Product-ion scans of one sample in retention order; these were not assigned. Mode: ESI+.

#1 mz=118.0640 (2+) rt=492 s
72.0816 | 1.000

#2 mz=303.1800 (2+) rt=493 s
203.1432 | 1.000
115.0757 | 0.557
221.1537 | 0.356
119.0859 | 0.292
159.1168 | 0.282
73.0656 | 0.141
249.1488 | 0.119
69.0707 | 0.086
231.1380 | 0.083
105.0706 | 0.078
267.1606 | 0.077
144.0935 | 0.062
93.0706 | 0.059
300.3658 | 0.046
79.0552 | 0.043

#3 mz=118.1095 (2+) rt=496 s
72.0816 | 1.000

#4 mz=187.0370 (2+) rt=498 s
113.0002 | 1.000

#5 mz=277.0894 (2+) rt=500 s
277.0894 | 1.000
185.0421 | 0.128
115.0368 | 0.054

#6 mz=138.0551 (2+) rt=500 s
138.0553 | 1.000
94.0657 | 0.119
91.0403 | 0.086
110.0604 | 0.067
63.0182 | 0.047
92.0500 | 0.045
96.0448 | 0.030
89.0426 | 0.010
65.0393 | 0.009
93.0579 | 0.006

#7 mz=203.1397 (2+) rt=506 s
140.1071 | 1.000
84.0815 | 0.912
203.1397 | 0.482
119.0858 | 0.369
159.1169 | 0.338
157.1335 | 0.182
130.0871 | 0.057

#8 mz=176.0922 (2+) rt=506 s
130.0865 | 1.000
84.0815 | 0.256
176.0917 | 0.158
158.0819 | 0.071
141.0549 | 0.058
140.0711 | 0.055
113.0602 | 0.042

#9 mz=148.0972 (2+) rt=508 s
84.0814 | 1.000
148.0970 | 0.983
102.0919 | 0.572
130.0868 | 0.380
76.0401 | 0.149
79.1653 | 0.083
75.8349 | 0.070
58.0660 | 0.069
86.5251 | 0.067
79.1965 | 0.066
72.7064 | 0.063
59.0739 | 0.063
82.7198 | 0.057
75.8304 | 0.057
56.0506 | 0.056
90.5931 | 0.055
79.1606 | 0.052
73.0654 | 0.051
90.4844 | 0.050
82.7993 | 0.047
86.5606 | 0.047
54.1258 | 0.047
94.9856 | 0.045
82.7249 | 0.044
72.7337 | 0.044
107.8801 | 0.044
58.9339 | 0.043
75.9001 | 0.043
77.9415 | 0.042
82.6055 | 0.041
79.1833 | 0.040
86.4459 | 0.040
132.8546 | 0.040
79.2855 | 0.039
159.0592 | 0.038
95.0591 | 0.038

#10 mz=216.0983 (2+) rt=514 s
216.0996 | 1.000
74.0608 | 0.126
56.0503 | 0.069
87.0558 | 0.049
114.0669 | 0.048
198.0754 | 0.033
198.0898 | 0.031
180.0655 | 0.029
162.0558 | 0.026
152.0704 | 0.014
198.1116 | 0.013
188.1035 | 0.012
157.0611 | 0.012
134.0603 | 0.011
170.0939 | 0.010
84.0450 | 0.010
168.0656 | 0.010
107.0499 | 0.009
79.0552 | 0.009
150.0545 | 0.009
107.8755 | 0.009
78.5108 | 0.009
70.0663 | 0.009
86.3616 | 0.009
115.0512 | 0.008
85.7118 | 0.008
85.9067 | 0.008
138.0544 | 0.008
78.4797 | 0.008
69.1797 | 0.008
159.0631 | 0.007
78.4242 | 0.007
78.4489 | 0.007
85.9121 | 0.007
85.7521 | 0.007
82.0752 | 0.007

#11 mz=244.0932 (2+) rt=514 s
112.0509 | 1.000
95.0245 | 0.061
226.0696 | 0.051
130.0497 | 0.035

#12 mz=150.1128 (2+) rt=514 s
150.1126 | 1.000
104.0533 | 0.341
88.0764 | 0.261
56.0503 | 0.248
133.0320 | 0.226
61.0115 | 0.171
132.1020 | 0.129
114.0918 | 0.090
102.0554 | 0.087
58.0660 | 0.077
102.0920 | 0.057
73.0292 | 0.036
70.0659 | 0.035
86.0969 | 0.029
87.0269 | 0.027
78.6158 | 0.014
75.3036 | 0.013
115.0395 | 0.013
78.4989 | 0.012
74.0609 | 0.011
82.1519 | 0.011
57.0343 | 0.011
77.9417 | 0.011
74.0245 | 0.011
153.4304 | 0.011

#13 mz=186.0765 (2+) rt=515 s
138.0552 | 1.000
186.0754 | 0.985
144.0656 | 0.545
168.0645 | 0.285
126.0552 | 0.255
96.0450 | 0.247
84.0449 | 0.197
98.0608 | 0.183
68.0504 | 0.115
122.0607 | 0.092
60.0454 | 0.084
114.0555 | 0.079
140.0715 | 0.077
97.0289 | 0.051
168.1018 | 0.051
81.0343 | 0.049
70.0659 | 0.046
130.0501 | 0.042
158.0811 | 0.040
80.0504 | 0.034
142.0503 | 0.032
109.0291 | 0.030

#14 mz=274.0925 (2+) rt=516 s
130.0501 | 1.000
97.0290 | 0.856
238.0708 | 0.666
256.0819 | 0.535
84.0451 | 0.417
226.0710 | 0.389
129.0547 | 0.385
165.0761 | 0.321
274.0926 | 0.240
142.0501 | 0.184
68.0503 | 0.143
192.0651 | 0.128
136.0760 | 0.106
256.1179 | 0.102
57.0345 | 0.100
147.0660 | 0.096
127.0394 | 0.086
69.0345 | 0.077
114.0556 | 0.073
109.0286 | 0.063
81.0343 | 0.034
70.0662 | 0.034
226.1073 | 0.031

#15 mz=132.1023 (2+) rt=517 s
86.0971 | 1.000
132.1021 | 0.344
87.0446 | 0.160
72.4599 | 0.046
86.2670 | 0.043
69.0707 | 0.040
78.8806 | 0.037
154.6933 | 0.034
78.6033 | 0.034
78.8939 | 0.033
86.0609 | 0.032
79.0273 | 0.032
67.5578 | 0.032

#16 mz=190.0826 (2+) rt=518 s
131.0453 | 1.000
144.1020 | 0.524
101.0715 | 0.479
85.0403 | 0.348
172.0973 | 0.324
173.0561 | 0.204
130.0501 | 0.201
59.0612 | 0.161
126.0917 | 0.150
147.0762 | 0.141
145.0605 | 0.132
88.0401 | 0.124
82.0661 | 0.121
100.0763 | 0.104
173.1009 | 0.075
70.0659 | 0.040
116.0707 | 0.039
84.0451 | 0.038
56.0504 | 0.036
77.9378 | 0.033
142.0862 | 0.032
79.1354 | 0.031
79.2464 | 0.031

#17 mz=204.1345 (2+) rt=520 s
138.0550 | 1.000
204.1349 | 0.948
186.0763 | 0.809
126.0551 | 0.450
144.0656 | 0.437
84.0450 | 0.392
168.0653 | 0.268
96.0449 | 0.238
71.0499 | 0.150
98.0605 | 0.142
142.0500 | 0.135
134.0812 | 0.130
71.0611 | 0.119
68.0503 | 0.107
130.0501 | 0.104
158.1289 | 0.099
114.0553 | 0.087
60.0453 | 0.076
97.0289 | 0.065
57.0457 | 0.051
69.0343 | 0.049
140.0711 | 0.048
109.0293 | 0.046
80.0505 | 0.045
70.0659 | 0.044

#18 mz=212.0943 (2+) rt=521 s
212.0946 | 1.000
87.0447 | 0.066
108.0448 | 0.063
126.0551 | 0.058
58.0660 | 0.053
194.0813 | 0.042
72.0815 | 0.040
123.0111 | 0.029
90.0920 | 0.024
88.0766 | 0.014
168.0690 | 0.011
80.0502 | 0.010
59.0500 | 0.009

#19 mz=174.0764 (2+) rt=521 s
128.0708 | 1.000
174.0762 | 0.347
100.0761 | 0.170
82.0659 | 0.072
70.0660 | 0.061
71.0499 | 0.060
128.1070 | 0.045
156.1020 | 0.043

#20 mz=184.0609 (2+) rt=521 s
184.0602 | 1.000
166.0496 | 0.254
138.0548 | 0.125
156.0650 | 0.088
80.0503 | 0.088
138.1025 | 0.079
92.0501 | 0.072
110.0603 | 0.064
138.0662 | 0.060
65.0394 | 0.055
120.0445 | 0.039
82.0657 | 0.021
95.0609 | 0.021
80.0139 | 0.014
140.0345 | 0.014
85.0993 | 0.013
107.8709 | 0.012
78.0095 | 0.012
77.8611 | 0.012
58.0661 | 0.011
103.1289 | 0.011
85.1886 | 0.011
71.4856 | 0.010
77.8226 | 0.010
67.0549 | 0.010
114.2086 | 0.010
70.6914 | 0.010
79.4126 | 0.010
121.7762 | 0.010
93.4981 | 0.010
74.6248 | 0.010
132.1134 | 0.010
59.0917 | 0.009
77.9027 | 0.009
54.1232 | 0.009
108.1860 | 0.009

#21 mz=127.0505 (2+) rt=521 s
81.0454 | 1.000
127.0504 | 0.304

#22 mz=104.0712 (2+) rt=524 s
58.0660 | 1.000
104.0710 | 0.461
86.0608 | 0.230
78.5707 | 0.081
78.6472 | 0.068
85.8762 | 0.068
78.6420 | 0.067
78.5402 | 0.061
75.2602 | 0.061
82.1813 | 0.057
82.1579 | 0.056
85.8708 | 0.055
98.8661 | 0.054
78.6258 | 0.054
85.7762 | 0.054
96.2178 | 0.053
82.0989 | 0.051
82.1969 | 0.051
89.8835 | 0.050
82.0720 | 0.050
86.3547 | 0.049
82.2032 | 0.048
78.4537 | 0.047
59.8744 | 0.047
91.6504 | 0.047
85.9813 | 0.046
78.6632 | 0.045
85.9583 | 0.044
78.6565 | 0.044
85.8414 | 0.044
72.1210 | 0.043
60.1329 | 0.043
72.2336 | 0.042
70.6889 | 0.041
72.2402 | 0.040

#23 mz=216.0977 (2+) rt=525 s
162.0550 | 1.000
198.0758 | 0.712
134.0602 | 0.591
79.0550 | 0.503
180.0656 | 0.486
107.0495 | 0.396
150.0549 | 0.228
95.0496 | 0.221
74.0608 | 0.179
105.0453 | 0.138
106.0658 | 0.135
67.0551 | 0.110
168.0654 | 0.082
53.0394 | 0.076
56.0504 | 0.072
122.0608 | 0.065
186.0870 | 0.061
152.0711 | 0.048
87.0562 | 0.047
188.1033 | 0.046
77.0395 | 0.045
71.0613 | 0.044
65.0395 | 0.039
140.0821 | 0.035
203.0818 | 0.035
170.0930 | 0.031

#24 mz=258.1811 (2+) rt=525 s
70.0659 | 1.000
89.1080 | 0.664
258.1811 | 0.573
170.0813 | 0.463
215.1391 | 0.421
201.1235 | 0.211
84.0815 | 0.176
72.0814 | 0.138
98.0971 | 0.081
101.0238 | 0.063
100.0398 | 0.043

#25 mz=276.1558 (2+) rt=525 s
276.1556 | 1.000
55.0551 | 0.048
73.0657 | 0.029
70.0660 | 0.029
258.1416 | 0.024
132.1125 | 0.022
98.0605 | 0.021
80.0502 | 0.017
68.0504 | 0.016
98.0353 | 0.015
99.0443 | 0.011
112.0511 | 0.007
204.0985 | 0.006
170.0928 | 0.006
117.0550 | 0.006
53.0394 | 0.005

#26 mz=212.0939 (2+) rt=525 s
212.0944 | 1.000
87.0447 | 0.097
108.0448 | 0.093
126.0552 | 0.093
194.0815 | 0.052
58.0660 | 0.044
72.0815 | 0.034
123.0113 | 0.030
90.0919 | 0.021
88.0765 | 0.010
80.0502 | 0.010
168.0688 | 0.009
59.0500 | 0.009

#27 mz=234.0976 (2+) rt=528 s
216.0869 | 1.000
234.0980 | 0.366
84.0451 | 0.257
198.0758 | 0.199
130.0500 | 0.196
144.9930 | 0.111
142.0505 | 0.102
152.0709 | 0.090
68.0506 | 0.074
124.0763 | 0.073
114.0557 | 0.064
216.1241 | 0.061

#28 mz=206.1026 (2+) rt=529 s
188.0918 | 1.000
132.0445 | 0.393
178.0500 | 0.334
170.0813 | 0.261
152.0705 | 0.214
206.1021 | 0.201
81.0343 | 0.114
160.0972 | 0.107
122.0607 | 0.070
96.0815 | 0.061
142.0863 | 0.057
189.1129 | 0.039
104.0504 | 0.033

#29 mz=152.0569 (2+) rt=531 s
152.0569 | 1.000
135.0303 | 0.120
110.0353 | 0.092
134.0597 | 0.035
128.0461 | 0.034
73.0656 | 0.028
135.1016 | 0.017
59.0501 | 0.017
55.0300 | 0.010
109.0515 | 0.009
124.0760 | 0.009
82.0603 | 0.007
96.2233 | 0.007
107.8781 | 0.007
82.0139 | 0.006
107.0357 | 0.006
134.0491 | 0.006
78.5924 | 0.006
78.4652 | 0.006
85.8589 | 0.006
85.8351 | 0.006
82.0657 | 0.006
85.7608 | 0.006
72.2642 | 0.005
78.5290 | 0.005
78.4900 | 0.005
85.8297 | 0.005
58.9355 | 0.005
121.7860 | 0.005

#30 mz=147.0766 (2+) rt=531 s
86.0607 | 1.000
123.9643 | 0.144
64.9281 | 0.050
75.2438 | 0.048
87.0445 | 0.044
85.8518 | 0.043
82.0794 | 0.040
75.2388 | 0.039
94.2211 | 0.035
78.5496 | 0.034
78.5448 | 0.032
98.8723 | 0.031

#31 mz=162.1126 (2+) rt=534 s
162.1126 | 1.000
58.0660 | 0.193
59.0738 | 0.083
98.0969 | 0.012
116.1075 | 0.012

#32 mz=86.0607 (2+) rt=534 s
86.0607 | 1.000
69.0341 | 0.052
72.1926 | 0.007
78.6602 | 0.007
78.6367 | 0.006
64.4081 | 0.006
75.3647 | 0.006
75.2934 | 0.006
90.0004 | 0.006
69.2752 | 0.006
75.3358 | 0.006
78.6084 | 0.006
82.1134 | 0.006
75.3730 | 0.006
69.3085 | 0.006
72.1880 | 0.006
78.6880 | 0.005
78.8114 | 0.005
58.9319 | 0.005
72.1736 | 0.005
69.3222 | 0.005

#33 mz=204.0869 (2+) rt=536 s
186.0762 | 1.000
138.0550 | 0.886
126.0552 | 0.502
144.0656 | 0.460
204.0872 | 0.398
84.0451 | 0.370
168.0660 | 0.268
96.0449 | 0.222
142.0498 | 0.127
98.0605 | 0.125
130.0501 | 0.121
68.0502 | 0.116
114.0555 | 0.050
97.0291 | 0.050
158.0809 | 0.050
140.0707 | 0.049
71.0499 | 0.041
71.0610 | 0.035
70.0659 | 0.033
78.5918 | 0.032
78.5515 | 0.032
85.8939 | 0.032
121.7691 | 0.031

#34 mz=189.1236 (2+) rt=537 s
189.1233 | 1.000
114.0917 | 0.960
143.1179 | 0.472
84.0813 | 0.218
70.0658 | 0.210
72.0815 | 0.190
126.0916 | 0.156
130.0867 | 0.137
130.0501 | 0.129
129.0743 | 0.122
172.0974 | 0.098
127.0395 | 0.044
143.0904 | 0.043
69.0344 | 0.042
86.0428 | 0.040
78.5948 | 0.036
132.1870 | 0.035
154.1592 | 0.033
72.0450 | 0.033
55.0550 | 0.032
78.7482 | 0.032
86.0612 | 0.030
69.4300 | 0.030
82.3265 | 0.030
101.0722 | 0.029

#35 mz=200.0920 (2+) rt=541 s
200.0902 | 1.000
108.0448 | 0.347
182.0934 | 0.175
126.0552 | 0.139
112.0760 | 0.106
136.0870 | 0.098
70.0660 | 0.052
80.0502 | 0.033
84.0815 | 0.027
57.0341 | 0.027
55.0184 | 0.027
53.0391 | 0.019

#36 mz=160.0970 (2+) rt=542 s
160.0969 | 1.000
114.0916 | 0.390
70.0659 | 0.202
142.0862 | 0.129
96.0814 | 0.119
72.0814 | 0.041
73.0849 | 0.025
114.0553 | 0.019

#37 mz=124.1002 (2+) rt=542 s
77.0920 | 1.000
59.0685 | 0.169
124.1002 | 0.036

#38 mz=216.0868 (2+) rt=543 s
216.0856 | 1.000
162.0550 | 0.446
198.0760 | 0.323
134.0602 | 0.274
107.0495 | 0.233
79.0549 | 0.224
180.0653 | 0.203
95.0498 | 0.092
150.0546 | 0.086
106.0651 | 0.068
67.0549 | 0.066
105.0448 | 0.055
53.0394 | 0.027
77.0392 | 0.026
152.0698 | 0.024
168.0643 | 0.020
81.1913 | 0.018
81.1965 | 0.018
218.2554 | 0.018
84.9496 | 0.016
84.9260 | 0.016
65.0394 | 0.016
81.2185 | 0.016
107.8758 | 0.016
74.5923 | 0.015
102.7903 | 0.015
77.7028 | 0.015
85.1194 | 0.014
77.6777 | 0.014
110.0597 | 0.014
81.2822 | 0.014
74.0603 | 0.014
77.7880 | 0.013
121.7822 | 0.013

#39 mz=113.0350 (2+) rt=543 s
113.0349 | 1.000
95.0245 | 0.352
85.0849 | 0.013
77.8483 | 0.012
68.0138 | 0.012
85.1322 | 0.012
85.1211 | 0.011
81.3462 | 0.011
85.1264 | 0.011
85.0764 | 0.011

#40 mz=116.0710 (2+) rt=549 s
70.0660 | 1.000
116.0710 | 0.276

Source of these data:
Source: Homo sapiens
Mass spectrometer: Thermo Q Exactive HF hybrid Orbitrap
Preparation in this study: Stool polar metabolite extraction at 10 mg/mL; HILIC (SeQuant ZIC-pHILIC) LC-MS/MS on Thermo Q Exactive HF with data-dependent acquisition.
Study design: Global polar stool metabolomics in children at high risk of peanut allergy, comparing those who developed peanut allergy with those who stayed tolerant. Stool was sampled in infancy and again in mid-childhood from the same children.
This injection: material: feces; clinical group: peanut allergic; chromatography: HILIC; SeQuant ZIC-pHILIC (150 x 2.1 mm,5um); allergic infant: Allergic 8 yrs
Dataset: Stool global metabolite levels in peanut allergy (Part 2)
